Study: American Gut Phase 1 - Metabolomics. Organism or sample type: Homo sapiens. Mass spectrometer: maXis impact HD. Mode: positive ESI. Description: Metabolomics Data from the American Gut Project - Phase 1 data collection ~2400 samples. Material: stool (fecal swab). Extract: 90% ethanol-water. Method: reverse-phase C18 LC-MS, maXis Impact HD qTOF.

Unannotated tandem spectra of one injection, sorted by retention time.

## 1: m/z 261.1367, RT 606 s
{"msms": [[90.977,100],[91.979,17],[126.029,16],[151.128,13],[159.064,10],[165.054,22],[178.098,12],[190.095,20],[259.118,10]]}

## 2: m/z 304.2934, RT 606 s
{"msms": [[91.054,16],[104.005,13],[119.049,23],[135.114,16],[147.016,19],[148.014,30],[151.014,35],[152.017,19],[155.963,42],[168.036,36],[170.029,24],[190.019,100],[212.243,61],[216.222,13],[257.996,14],[285.075,16],[302.271,25]]}

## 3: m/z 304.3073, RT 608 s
{"msms": [[91.054,52],[113.062,26],[138.906,25],[151.012,27],[155.961,18],[158.965,23],[167.039,21],[168.037,21],[178.066,15],[188.039,15],[190.020,100],[190.103,27],[212.241,38],[244.118,30],[280.999,21],[284.297,16]]}

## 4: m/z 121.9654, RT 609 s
{"msms": [[98.948,13],[121.964,100]]}

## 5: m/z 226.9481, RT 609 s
{"msms": [[86.996,3],[90.978,100],[92.983,4],[158.965,31],[159.969,3],[184.028,7],[184.207,9],[185.106,4],[185.213,4],[202.105,4]]}

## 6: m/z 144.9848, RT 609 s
{"msms": [[85.041,3],[121.967,100],[123.966,4],[131.962,26],[144.983,24]]}

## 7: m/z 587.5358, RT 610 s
{"msms": [[80.947,100],[171.964,66],[217.916,47],[218.916,70],[233.020,57],[244.031,36],[266.151,72],[293.987,62],[303.955,38],[306.300,81],[308.292,100],[309.340,57],[351.002,36],[352.885,55],[382.978,40],[421.228,70],[464.221,47],[466.921,34],[494.908,74],[519.260,36],[527.330,55],[545.023,60],[548.965,66],[555.431,57],[572.594,43],[585.323,34],[585.570,77],[585.832,85]]}

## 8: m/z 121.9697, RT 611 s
{"msms": [[81.058,35],[82.066,100],[106.060,58]]}

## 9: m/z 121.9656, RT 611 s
{"msms": [[121.076,5],[121.965,100],[122.068,25],[122.098,27]]}

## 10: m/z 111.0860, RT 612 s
{"msms": [[85.042,73],[104.946,100]]}

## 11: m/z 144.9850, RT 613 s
{"msms": [[104.044,2],[121.966,100],[123.970,3],[131.962,28],[133.959,2],[144.983,42]]}

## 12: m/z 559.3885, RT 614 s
{"msms": [[80.948,29],[90.976,29],[109.026,42],[126.026,43],[128.954,39],[134.062,35],[147.015,56],[158.963,32],[171.029,52],[190.060,27],[216.923,34],[223.064,25],[226.951,100],[299.140,29],[310.222,27],[315.179,45],[326.986,25],[376.883,30],[415.001,22],[456.221,26],[457.277,23],[471.960,30],[481.211,29],[500.993,21],[514.174,21],[515.312,26],[540.996,31],[556.430,29],[557.442,22],[557.480,21],[557.526,42]]}

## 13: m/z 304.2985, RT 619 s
{"msms": [[87.978,33],[91.056,83],[105.005,29],[106.086,36],[109.003,46],[151.010,33],[162.996,27],[168.038,92],[168.971,26],[169.033,55],[170.026,23],[190.020,100],[212.234,66],[212.783,21],[214.249,41],[237.126,28],[249.805,29],[258.004,48],[285.961,37],[302.211,29],[302.243,21]]}

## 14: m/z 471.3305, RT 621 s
{"msms": [[80.947,5],[87.045,6],[107.089,9],[150.063,6],[158.965,7],[170.028,11],[170.964,8],[232.984,7],[236.991,7],[245.923,7],[249.933,6],[265.962,6],[266.000,5],[267.071,8],[270.971,7],[289.942,9],[301.221,5],[306.894,5],[334.960,6],[336.088,8],[345.005,5],[383.888,6],[400.968,6],[405.263,6],[405.934,7],[423.354,10],[427.159,5],[438.274,8],[467.845,5],[468.324,4],[468.428,15],[469.420,5],[471.333,100]]}

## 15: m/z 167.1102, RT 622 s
{"msms": [[83.059,3],[85.042,2],[123.158,3],[124.088,100],[125.081,17],[125.163,2],[148.086,5]]}

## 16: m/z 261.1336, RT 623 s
{"msms": [[90.980,20],[132.990,5],[148.009,7],[176.212,8],[190.095,4],[231.002,5],[233.060,8],[261.130,100]]}

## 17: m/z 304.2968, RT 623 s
{"msms": [[87.980,8],[90.976,6],[91.057,39],[104.005,5],[147.014,16],[148.044,6],[151.006,6],[152.006,6],[155.960,4],[156.061,6],[168.040,27],[170.030,13],[190.020,15],[191.004,8],[211.088,6],[212.234,12],[213.243,5],[234.975,5],[249.090,5],[255.000,5],[268.295,5],[302.166,5],[304.299,100]]}

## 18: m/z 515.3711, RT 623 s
{"msms": [[80.090,40],[151.014,62],[158.964,58],[162.993,58],[190.018,44],[216.921,40],[226.947,100],[233.029,67],[281.004,49],[282.106,42],[311.021,51],[392.181,38],[411.313,42],[449.088,69],[475.509,53],[477.018,40],[479.329,42],[484.293,51],[512.117,40],[512.496,53],[513.003,36],[513.339,36],[513.379,64],[513.512,58]]}

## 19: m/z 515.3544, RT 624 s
{"msms": [[83.058,9],[90.981,11],[140.068,5],[184.890,6],[203.066,6],[204.998,11],[220.089,6],[242.285,8],[263.208,7],[279.048,7],[330.847,6],[331.175,7],[336.074,11],[382.192,7],[397.036,7],[447.023,9],[475.305,10],[477.826,7],[479.317,5],[496.455,8],[512.266,8],[512.515,11],[513.291,7],[513.384,15],[513.517,9],[515.350,100]]}

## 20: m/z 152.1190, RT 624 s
{"msms": [[81.040,16],[83.060,17],[96.082,10],[109.078,9],[110.059,25],[135.053,8],[152.118,100]]}

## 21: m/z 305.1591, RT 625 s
{"msms": [[87.978,9],[104.007,5],[113.060,3],[151.010,4],[158.962,3],[168.038,19],[170.033,6],[187.074,5],[190.025,20],[191.018,5],[194.964,5],[212.234,10],[229.013,4],[229.192,6],[237.121,4],[238.051,4],[258.000,3],[272.069,4],[302.376,3],[303.136,4],[305.156,100]]}

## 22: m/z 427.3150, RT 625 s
{"msms": [[90.976,100],[101.068,28],[106.972,30],[162.983,23],[163.001,30],[172.140,35],[190.897,30],[226.949,33],[256.041,29],[258.893,28],[264.981,20],[272.721,24],[282.973,27],[288.945,55],[289.167,29],[293.097,27],[296.945,35],[315.974,26],[332.203,19],[342.984,28],[358.934,19],[410.117,22]]}

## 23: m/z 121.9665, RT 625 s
{"msms": [[121.967,100],[122.073,31],[122.097,20]]}

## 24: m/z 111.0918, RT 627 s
{"msms": [[98.010,8],[111.093,100]]}

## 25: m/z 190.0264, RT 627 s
{"msms": [[87.978,22],[104.009,100],[105.990,5],[118.079,4],[125.070,6],[146.054,6],[147.016,12],[147.058,4],[147.077,7],[147.924,6],[149.072,5],[163.070,6],[165.927,5],[172.041,21],[176.107,6]]}

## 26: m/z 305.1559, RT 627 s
{"msms": [[91.052,18],[92.057,7],[104.008,4],[151.009,6],[168.039,10],[170.023,6],[171.998,6],[189.979,6],[190.024,17],[191.011,12],[212.240,11],[229.135,4],[238.079,7],[258.002,5],[259.007,4],[260.030,9],[261.077,5],[303.244,7],[305.159,100]]}

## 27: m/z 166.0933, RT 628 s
{"msms": [[81.043,2],[83.062,9],[84.045,3],[87.047,5],[109.076,3],[124.088,92],[125.080,21],[126.931,2],[147.091,2],[148.090,6],[149.089,5],[166.097,100]]}

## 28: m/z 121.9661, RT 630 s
{"msms": [[107.071,6],[121.967,100]]}

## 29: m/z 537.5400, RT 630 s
{"msms": [[168.038,3],[170.034,3],[171.836,6],[179.177,6],[185.134,5],[189.078,5],[190.020,4],[190.868,3],[203.020,3],[218.917,6],[239.233,4],[254.245,4],[271.259,4],[281.250,6],[281.291,16],[282.278,100],[283.282,24],[284.292,8],[298.989,4],[299.312,14],[301.211,4],[315.160,3],[326.000,4],[342.316,3],[373.154,3],[373.231,4],[417.231,7],[426.763,3],[426.804,4],[467.227,5],[479.319,7],[493.212,5],[494.939,5],[534.974,3],[535.331,9],[537.538,39]]}

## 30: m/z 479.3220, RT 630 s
{"msms": [[98.983,9],[100.984,5],[124.938,11],[158.964,8],[174.128,5],[201.142,9],[203.067,4],[247.128,6],[258.129,7],[265.145,7],[282.095,6],[282.967,4],[311.132,9],[349.231,4],[352.885,7],[368.924,7],[380.214,8],[387.103,5],[429.510,8],[437.345,5],[437.975,7],[476.259,4],[479.323,100]]}
